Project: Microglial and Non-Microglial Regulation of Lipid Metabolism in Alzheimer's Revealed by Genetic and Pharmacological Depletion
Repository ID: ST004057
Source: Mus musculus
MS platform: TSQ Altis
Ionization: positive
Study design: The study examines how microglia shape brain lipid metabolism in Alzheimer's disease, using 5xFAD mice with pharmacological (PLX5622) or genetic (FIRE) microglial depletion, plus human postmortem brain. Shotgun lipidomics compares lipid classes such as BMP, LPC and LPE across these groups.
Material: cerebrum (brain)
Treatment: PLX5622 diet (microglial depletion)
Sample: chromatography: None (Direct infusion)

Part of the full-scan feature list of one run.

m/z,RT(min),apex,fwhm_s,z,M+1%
876.6,1.44,2.9e5,19,-,-
868.0,1.44,2.7e5,30,-,-
888.6,1.44,2.6e5,22,-,-
877.6,1.44,2.6e5,18,-,-
942.8,1.44,2.6e5,24,-,-
894.6,1.44,2.4e5,15,-,-
985.7,1.44,2.4e5,33,1,83
661.6,1.44,2.3e5,16,-,-
941.7,1.44,2.3e5,25,-,-
947.1,1.44,2.1e5,8,-,-
940.2,1.44,2.0e5,18,-,-
872.2,1.44,1.8e5,19,-,-
716.2,1.46,3.4e5,10,-,-
731.8,1.46,2.7e5,4,-,-
713.0,1.46,2.1e5,9,-,-
857.1,1.46,1.9e5,13,-,-
938.5,1.47,2.5e5,13,-,-
973.3,1.47,2.5e5,37,1,81
604.6,1.47,2.3e5,15,-,-
963.0,1.47,1.6e5,4,-,-
868.9,1.48,2.6e5,18,-,-
917.7,1.48,2.0e5,19,-,-
992.6,1.48,2.0e5,9,-,-
862.1,1.48,2.0e5,4,-,-
610.3,1.50,2.7e5,14,-,-
965.1,1.50,2.1e5,45,-,-
933.8,1.50,1.9e5,21,-,-
924.4,1.51,2.5e5,26,-,-
639.4,1.51,2.1e5,41,-,-
916.2,1.51,2.1e5,12,-,-
676.8,1.51,1.9e5,15,-,-
745.4,1.52,3.8e5,14,-,-
959.1,1.52,1.4e5,6,-,-
777.6,1.54,1.1e6,25,-,-
613.4,1.54,2.6e5,17,-,-
946.7,1.54,2.5e5,22,-,-
668.0,1.54,2.2e5,6,-,-
640.8,1.54,1.4e5,6,-,-
731.5,1.55,5.9e5,16,-,-
824.1,1.55,4.1e5,10,-,-
